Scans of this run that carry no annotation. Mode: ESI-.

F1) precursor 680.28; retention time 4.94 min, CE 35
# dominant [over 30%]
300.49, 335.40, 472.85, 475.55, 485.70, 495.26, 501.00, 512.40, 680.08
# intermediate [5 to 30%]
506.76

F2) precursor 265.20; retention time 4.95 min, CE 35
# dominant [over 30%]
216.30, 244.32
# intermediate [5 to 30%]
109.37, 110.66, 123.34, 176.29, 178.37, 180.22, 224.41, 236.29

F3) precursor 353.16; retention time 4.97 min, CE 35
# dominant [over 30%]
248.34, 264.36, 292.34, 312.45, 332.34
# intermediate [5 to 30%]
228.24, 268.08, 272.34, 304.39, 334.40

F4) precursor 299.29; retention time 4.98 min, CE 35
# dominant [over 30%]
154.33, 196.39, 299.41
# intermediate [5 to 30%]
136.37, 190.39, 238.27, 278.33

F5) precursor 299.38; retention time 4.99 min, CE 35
# dominant [over 30%]
196.24, 299.61
# intermediate [5 to 30%]
154.92, 238.03

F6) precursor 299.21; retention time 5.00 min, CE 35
# dominant [over 30%]
154.22, 196.38, 238.42, 299.44
# intermediate [5 to 30%]
278.27
# minor [up to 5%]
270.34

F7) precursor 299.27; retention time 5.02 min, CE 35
# dominant [over 30%]
196.35, 238.37, 299.56
# intermediate [5 to 30%]
154.23

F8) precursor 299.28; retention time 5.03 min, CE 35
# dominant [over 30%]
154.34, 196.38, 238.34
# intermediate [5 to 30%]
239.21

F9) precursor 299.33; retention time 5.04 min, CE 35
# dominant [over 30%]
154.31, 196.40
# intermediate [5 to 30%]
154.98, 197.06

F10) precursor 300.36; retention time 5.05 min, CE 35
# dominant [over 30%]
300.58
# intermediate [5 to 30%]
155.05, 196.31, 239.49
# minor [up to 5%]
154.17

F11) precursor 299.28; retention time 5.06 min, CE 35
# dominant [over 30%]
196.40, 238.45

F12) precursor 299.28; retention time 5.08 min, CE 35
# dominant [over 30%]
154.15, 196.34, 238.57
# intermediate [5 to 30%]
196.90, 296.88

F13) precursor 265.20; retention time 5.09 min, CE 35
# dominant [over 30%]
109.46, 110.33, 122.51, 178.35, 216.51, 224.34, 244.23
# intermediate [5 to 30%]
112.52, 176.34, 204.23

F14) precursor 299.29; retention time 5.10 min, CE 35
# dominant [over 30%]
154.30, 196.37, 238.44
# minor [up to 5%]
196.95

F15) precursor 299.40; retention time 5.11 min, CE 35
# dominant [over 30%]
154.28, 299.77
# intermediate [5 to 30%]
196.26, 238.82

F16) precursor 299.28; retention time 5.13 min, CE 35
# dominant [over 30%]
299.63
# intermediate [5 to 30%]
154.21, 196.19, 238.40

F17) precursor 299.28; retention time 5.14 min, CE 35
# dominant [over 30%]
154.31, 299.35
# intermediate [5 to 30%]
155.14, 196.17

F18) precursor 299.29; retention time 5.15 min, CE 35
# dominant [over 30%]
154.35, 299.59
# intermediate [5 to 30%]
196.92

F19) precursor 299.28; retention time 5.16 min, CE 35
# dominant [over 30%]
154.41, 196.26, 238.39

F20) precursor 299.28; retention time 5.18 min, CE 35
# dominant [over 30%]
299.51
# intermediate [5 to 30%]
154.31, 196.23, 238.28

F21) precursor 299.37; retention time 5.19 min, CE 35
# dominant [over 30%]
299.44
# intermediate [5 to 30%]
196.85
# minor [up to 5%]
154.16, 155.14, 238.01, 252.30

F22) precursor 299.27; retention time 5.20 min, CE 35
# dominant [over 30%]
196.40, 238.71, 299.61
# intermediate [5 to 30%]
154.20

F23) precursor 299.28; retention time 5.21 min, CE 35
# dominant [over 30%]
154.21, 196.32

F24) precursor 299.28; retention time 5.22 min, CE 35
# dominant [over 30%]
136.25, 154.18, 299.55
# intermediate [5 to 30%]
176.04, 196.28

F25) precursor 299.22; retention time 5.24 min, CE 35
# dominant [over 30%]
154.28, 196.40, 238.40
# intermediate [5 to 30%]
278.32
# minor [up to 5%]
135.99, 297.24

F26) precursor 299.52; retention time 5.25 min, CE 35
# dominant [over 30%]
299.65
# intermediate [5 to 30%]
154.34, 196.30
# minor [up to 5%]
238.24, 238.78

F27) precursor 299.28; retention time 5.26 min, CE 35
# dominant [over 30%]
154.26, 196.37, 238.51, 299.64
# intermediate [5 to 30%]
239.10, 278.08

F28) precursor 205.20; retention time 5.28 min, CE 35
# dominant [over 30%]
116.19, 120.18, 164.33, 184.41
# intermediate [5 to 30%]
140.39, 144.41, 156.31, 160.31, 176.51, 205.23

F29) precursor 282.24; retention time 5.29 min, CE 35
# dominant [over 30%]
176.65, 193.14, 195.00, 197.80, 221.42, 242.53, 253.56, 261.29, 282.44
# intermediate [5 to 30%]
171.64

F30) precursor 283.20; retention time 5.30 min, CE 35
# dominant [over 30%]
158.38, 178.31, 194.28, 214.33, 216.36, 222.42, 242.48, 262.39
# intermediate [5 to 30%]
168.45, 254.19

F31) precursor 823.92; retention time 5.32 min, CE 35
# dominant [over 30%]
305.31, 328.51, 370.17, 392.51, 579.43, 593.52, 599.46, 619.55, 643.99, 803.61

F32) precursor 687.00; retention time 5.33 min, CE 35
# dominant [over 30%]
502.48, 686.71
# intermediate [5 to 30%]
402.58, 432.28, 462.54, 482.54, 484.37, 546.58, 566.57, 626.67

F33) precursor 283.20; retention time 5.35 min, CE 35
# dominant [over 30%]
116.28, 132.23, 154.45, 155.88, 158.28, 166.82, 216.68, 222.33
# intermediate [5 to 30%]
134.05, 267.21

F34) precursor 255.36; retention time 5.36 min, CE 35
# dominant [over 30%]
146.38, 152.39, 170.44, 182.44, 190.29, 194.33, 206.16, 214.25, 234.37, 255.47

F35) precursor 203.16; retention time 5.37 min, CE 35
# dominant [over 30%]
116.33, 154.27, 182.22
# intermediate [5 to 30%]
118.25, 134.24, 158.35, 158.79, 162.38, 174.34, 184.47

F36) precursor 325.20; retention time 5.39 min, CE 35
# dominant [over 30%]
284.35, 304.34
# intermediate [5 to 30%]
176.53, 180.21, 216.54, 220.38, 224.32, 240.97, 264.27, 305.36

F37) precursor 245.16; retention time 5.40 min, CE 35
# dominant [over 30%]
178.23, 180.28, 204.25, 216.51, 224.27
# intermediate [5 to 30%]
152.52, 176.49, 180.77, 181.44, 185.09

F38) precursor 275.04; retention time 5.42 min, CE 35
# dominant [over 30%]
170.35, 210.32, 214.38, 232.21, 234.33, 254.43
# intermediate [5 to 30%]
206.40, 226.46, 230.38, 246.56

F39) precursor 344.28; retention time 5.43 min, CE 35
# dominant [over 30%]
297.45, 303.57, 304.46, 323.41, 344.46
# intermediate [5 to 30%]
213.26, 279.80, 283.39, 299.63, 324.45

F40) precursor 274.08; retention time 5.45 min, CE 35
# dominant [over 30%]
171.35, 183.46, 213.44, 227.48, 233.51, 253.28, 274.36
# intermediate [5 to 30%]
169.40, 209.24, 255.63

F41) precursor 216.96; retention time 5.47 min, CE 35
# dominant [over 30%]
120.25, 152.27, 156.27, 176.39, 196.31
# intermediate [5 to 30%]
112.50, 132.50, 133.20, 148.31, 166.34

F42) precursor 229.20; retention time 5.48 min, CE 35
# dominant [over 30%]
180.38, 184.55, 188.38, 208.42
# intermediate [5 to 30%]
140.28, 160.35, 166.43, 182.26, 210.35, 229.28

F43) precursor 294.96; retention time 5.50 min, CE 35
# dominant [over 30%]
146.38, 230.35, 234.38, 254.47, 266.51, 274.46, 276.24
# intermediate [5 to 30%]
166.39, 206.42, 210.65

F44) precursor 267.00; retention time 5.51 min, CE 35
# dominant [over 30%]
178.42, 180.47, 182.46, 198.32, 202.37, 206.32, 216.45, 222.54, 226.45, 246.28

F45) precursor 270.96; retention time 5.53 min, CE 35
# dominant [over 30%]
162.15, 166.22, 186.40, 204.40, 210.54, 230.30
# intermediate [5 to 30%]
146.18, 206.12, 222.21, 250.42

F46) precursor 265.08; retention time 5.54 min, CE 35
# dominant [over 30%]
109.44, 196.30, 216.35, 220.37, 224.23, 244.40
# intermediate [5 to 30%]
112.29, 164.28, 176.19, 265.22

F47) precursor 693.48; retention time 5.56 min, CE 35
# dominant [over 30%]
346.68, 436.71, 448.59, 655.04, 657.05
# intermediate [5 to 30%]
394.71, 437.63, 438.66, 449.42, 592.18

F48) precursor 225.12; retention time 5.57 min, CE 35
# dominant [over 30%]
156.35, 204.24
# intermediate [5 to 30%]
118.22, 137.21, 164.40, 176.35, 179.02, 184.21
# minor [up to 5%]
140.13, 180.30

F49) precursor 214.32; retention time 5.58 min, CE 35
# dominant [over 30%]
155.39
# intermediate [5 to 30%]
156.13, 214.64

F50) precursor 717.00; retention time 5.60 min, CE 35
# dominant [over 30%]
342.32, 370.28, 424.45, 464.41, 512.50, 532.47, 552.60, 616.55, 656.57, 716.63

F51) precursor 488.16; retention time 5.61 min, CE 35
# dominant [over 30%]
171.48, 230.37, 323.43, 343.48, 363.28, 383.21, 407.40, 427.45, 447.41, 467.42

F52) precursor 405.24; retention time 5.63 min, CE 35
# dominant [over 30%]
389.63
# intermediate [5 to 30%]
171.68, 344.54, 384.34
# minor [up to 5%]
316.36, 386.72

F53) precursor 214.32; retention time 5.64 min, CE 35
# dominant [over 30%]
155.36
# intermediate [5 to 30%]
156.26

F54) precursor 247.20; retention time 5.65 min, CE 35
# dominant [over 30%]
200.47, 206.51, 226.36
# intermediate [5 to 30%]
132.55, 178.47, 186.08, 198.57, 199.31, 201.46, 202.55

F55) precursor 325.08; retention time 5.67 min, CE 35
# dominant [over 30%]
304.46
# intermediate [5 to 30%]
128.31, 198.38, 204.44, 218.62, 220.27, 240.36, 276.26, 284.31, 306.52

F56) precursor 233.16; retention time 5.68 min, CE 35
# dominant [over 30%]
186.49, 192.36, 204.40, 214.34, 214.85, 233.54
# intermediate [5 to 30%]
147.28, 168.25, 172.08, 212.45

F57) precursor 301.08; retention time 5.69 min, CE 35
# dominant [over 30%]
198.63, 240.57, 260.46, 280.35, 282.64, 301.41
# intermediate [5 to 30%]
176.16, 194.35, 232.29, 252.49

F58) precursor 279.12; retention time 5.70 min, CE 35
# dominant [over 30%]
150.19, 162.59, 174.36, 192.58, 210.40, 214.54, 218.57, 230.28, 232.36, 238.54

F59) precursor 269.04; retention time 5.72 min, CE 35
# dominant [over 30%]
208.41, 228.46, 248.37, 269.28
# intermediate [5 to 30%]
164.28, 164.76, 180.36, 182.19, 200.29, 250.19

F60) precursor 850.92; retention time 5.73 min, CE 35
# dominant [over 30%]
338.28, 416.58, 488.31, 566.51, 662.40, 750.71, 770.80, 850.78
# intermediate [5 to 30%]
534.30, 622.22

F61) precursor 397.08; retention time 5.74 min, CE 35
# dominant [over 30%]
300.49, 316.42, 336.48, 356.35, 376.42
# intermediate [5 to 30%]
188.26, 200.56, 298.32, 310.39, 350.62

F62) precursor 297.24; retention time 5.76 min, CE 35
# dominant [over 30%]
228.25, 232.34, 236.39, 248.26, 256.39, 276.35, 278.52
# intermediate [5 to 30%]
192.43, 212.40, 281.16

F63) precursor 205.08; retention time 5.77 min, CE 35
# dominant [over 30%]
116.27, 120.33, 158.41, 164.34, 184.43
# intermediate [5 to 30%]
124.44, 132.45, 156.34, 160.29, 176.94

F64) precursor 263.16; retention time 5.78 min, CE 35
# dominant [over 30%]
222.46, 242.33
# intermediate [5 to 30%]
134.36, 158.36, 166.14, 178.21, 182.25, 194.57, 202.51, 218.42

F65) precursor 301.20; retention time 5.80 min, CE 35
# dominant [over 30%]
198.42, 216.31, 240.34, 260.37, 280.20, 282.54, 301.48
# intermediate [5 to 30%]
194.27, 196.31, 254.64

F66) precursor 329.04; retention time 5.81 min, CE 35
# dominant [over 30%]
112.35, 206.17, 308.50, 310.43
# intermediate [5 to 30%]
196.45, 224.40, 244.35, 268.42, 288.41, 314.22

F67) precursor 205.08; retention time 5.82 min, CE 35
# dominant [over 30%]
116.34, 120.24, 156.17, 164.36, 184.21, 185.12
# intermediate [5 to 30%]
128.18, 136.32, 140.22, 144.29

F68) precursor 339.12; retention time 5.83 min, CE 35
# dominant [over 30%]
278.45, 298.33, 318.50
# intermediate [5 to 30%]
162.37, 164.24, 186.40, 222.42, 232.23, 234.29, 254.55

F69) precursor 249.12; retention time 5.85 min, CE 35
# dominant [over 30%]
164.37, 228.43, 249.51
# intermediate [5 to 30%]
160.35, 162.24, 178.72, 180.29, 204.49, 208.23, 220.66

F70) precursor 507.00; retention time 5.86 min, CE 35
# dominant [over 30%]
322.19, 342.44, 358.45, 362.40, 386.41, 406.41, 426.42, 446.39, 466.37, 486.46

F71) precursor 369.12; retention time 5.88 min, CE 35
# dominant [over 30%]
130.30, 244.37, 264.44, 300.58, 308.35, 328.45, 348.43
# intermediate [5 to 30%]
204.43, 224.44, 304.43

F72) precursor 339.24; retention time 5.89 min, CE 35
# dominant [over 30%]
162.40, 234.27, 298.36, 318.48
# intermediate [5 to 30%]
210.26, 254.48, 258.33, 258.93, 278.48, 292.54

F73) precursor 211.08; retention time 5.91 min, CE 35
# dominant [over 30%]
136.28, 146.34, 166.40, 170.36, 190.37
# intermediate [5 to 30%]
116.30, 142.33, 155.40, 172.33, 182.48

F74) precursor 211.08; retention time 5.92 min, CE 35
# dominant [over 30%]
142.32, 146.51, 166.33, 170.29, 190.39
# intermediate [5 to 30%]
110.34, 122.16, 136.36, 164.25, 183.48

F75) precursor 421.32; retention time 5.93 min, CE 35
# dominant [over 30%]
256.42, 282.69, 284.57, 300.45, 316.33, 320.51, 340.39, 360.34, 380.41, 400.44

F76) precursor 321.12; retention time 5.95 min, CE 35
# dominant [over 30%]
216.40, 260.41, 280.43, 300.42
# intermediate [5 to 30%]
176.32, 194.48, 204.47, 232.29, 240.22, 274.29

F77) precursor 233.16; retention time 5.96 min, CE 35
# dominant [over 30%]
186.54, 214.36
# intermediate [5 to 30%]
116.24, 168.36, 188.49, 192.28, 197.29, 204.36, 212.28, 212.53

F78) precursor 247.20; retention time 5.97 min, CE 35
# dominant [over 30%]
198.49, 200.53, 206.41, 226.24
# intermediate [5 to 30%]
118.36, 154.59, 178.28, 199.43, 201.26, 218.35

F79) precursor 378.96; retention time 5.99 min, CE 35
# dominant [over 30%]
298.33, 318.49, 332.57, 338.44, 358.45
# intermediate [5 to 30%]
254.29, 314.36, 330.47, 334.49, 360.48

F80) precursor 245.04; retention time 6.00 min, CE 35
# dominant [over 30%]
180.31, 180.75, 204.34, 216.37, 224.34
# intermediate [5 to 30%]
152.43, 160.40, 176.41, 178.35, 198.30

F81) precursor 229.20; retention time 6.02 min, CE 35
# dominant [over 30%]
140.40, 152.46, 164.41, 180.33, 182.41, 188.16, 208.36
# intermediate [5 to 30%]
118.44, 166.56, 184.30

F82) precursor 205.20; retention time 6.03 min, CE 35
# dominant [over 30%]
116.15, 120.09, 164.40, 184.38, 185.25, 205.25
# intermediate [5 to 30%]
102.17, 134.22, 144.21, 158.66

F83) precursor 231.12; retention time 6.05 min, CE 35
# dominant [over 30%]
190.48, 210.23
# intermediate [5 to 30%]
132.23, 146.38, 162.38, 168.33, 182.29, 182.88, 184.45, 186.76

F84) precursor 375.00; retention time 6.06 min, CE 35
# dominant [over 30%]
314.31, 334.47, 354.38, 358.56
# intermediate [5 to 30%]
222.62, 290.50, 306.36, 310.50, 328.71, 356.32

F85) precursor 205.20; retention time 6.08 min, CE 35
# dominant [over 30%]
120.33, 164.52, 184.36
# intermediate [5 to 30%]
116.28, 140.38, 144.58, 156.47, 159.99, 176.38, 185.01

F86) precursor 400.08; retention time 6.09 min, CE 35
# dominant [over 30%]
142.21, 162.37
# intermediate [5 to 30%]
226.49, 301.12, 302.01, 315.44, 319.43, 339.39, 359.52, 379.42

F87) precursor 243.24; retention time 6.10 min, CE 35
# dominant [over 30%]
158.31, 178.65, 182.65, 202.47, 222.33
# intermediate [5 to 30%]
117.28, 130.13, 132.19, 134.45, 198.36

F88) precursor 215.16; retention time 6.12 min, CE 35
# dominant [over 30%]
155.31, 156.33
# intermediate [5 to 30%]
154.11, 156.87, 157.64, 166.25

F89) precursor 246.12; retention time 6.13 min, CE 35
# dominant [over 30%]
155.40, 199.45
# intermediate [5 to 30%]
200.31, 205.30

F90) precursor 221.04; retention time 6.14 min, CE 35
# dominant [over 30%]
152.35, 154.40, 156.50, 160.56, 174.38, 176.52, 180.35, 192.36, 200.36
# intermediate [5 to 30%]
116.31

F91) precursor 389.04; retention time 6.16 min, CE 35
# dominant [over 30%]
264.30, 298.46, 304.29, 308.36, 328.44, 348.38, 368.45
# intermediate [5 to 30%]
212.17, 244.43, 320.60

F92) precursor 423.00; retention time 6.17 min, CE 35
# dominant [over 30%]
278.25, 298.31, 314.36, 318.47, 322.40, 342.41, 362.57, 382.36, 402.44
# intermediate [5 to 30%]
220.66

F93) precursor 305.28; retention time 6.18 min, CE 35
# dominant [over 30%]
154.30, 200.51, 216.47, 220.38, 240.44, 244.40, 264.28, 284.33
# intermediate [5 to 30%]
236.39, 305.58

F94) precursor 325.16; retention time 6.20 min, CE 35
# dominant [over 30%]
304.41
# intermediate [5 to 30%]
128.27, 152.63, 192.24, 220.28, 240.41, 244.32, 264.37, 284.37, 306.57

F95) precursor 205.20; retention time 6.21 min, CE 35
# dominant [over 30%]
120.37, 140.40, 164.39, 184.43, 205.18
# intermediate [5 to 30%]
116.32, 136.36, 144.40, 160.35, 185.08

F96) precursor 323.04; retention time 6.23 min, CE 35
# dominant [over 30%]
178.53, 198.42, 218.37, 262.28, 282.35, 302.47
# intermediate [5 to 30%]
192.39, 220.36, 226.76, 242.47

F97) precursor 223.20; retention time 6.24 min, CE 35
# dominant [over 30%]
116.31, 154.34, 158.56, 182.32, 202.44
# intermediate [5 to 30%]
120.31, 156.36, 163.48, 174.44, 178.45

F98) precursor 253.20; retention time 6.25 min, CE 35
# dominant [over 30%]
144.43, 168.30, 192.23, 204.37, 232.49, 234.04
# intermediate [5 to 30%]
136.68, 150.42, 164.40, 212.27

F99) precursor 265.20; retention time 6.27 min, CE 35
# dominant [over 30%]
224.41, 244.41
# intermediate [5 to 30%]
109.30, 110.53, 176.40, 180.37, 204.47, 216.26, 220.57, 236.23

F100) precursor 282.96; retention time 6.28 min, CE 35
# dominant [over 30%]
194.50, 198.36, 216.26, 222.50, 242.51, 254.40, 262.59
# intermediate [5 to 30%]
180.20, 214.43, 264.35

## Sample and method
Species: Mus musculus
Acquired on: ABI Sciex 5500 QTrap
This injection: time: embryonic day 18.5; genotype: Gpx4 knockout; material: embryonic eye lens; method: EMS with IDA, negative mode, C18; sample source: Eye lens tissue; chromatography: Reversed phase; Thermo Accucore C18 (100 x 4.6mm, 2um)
Title: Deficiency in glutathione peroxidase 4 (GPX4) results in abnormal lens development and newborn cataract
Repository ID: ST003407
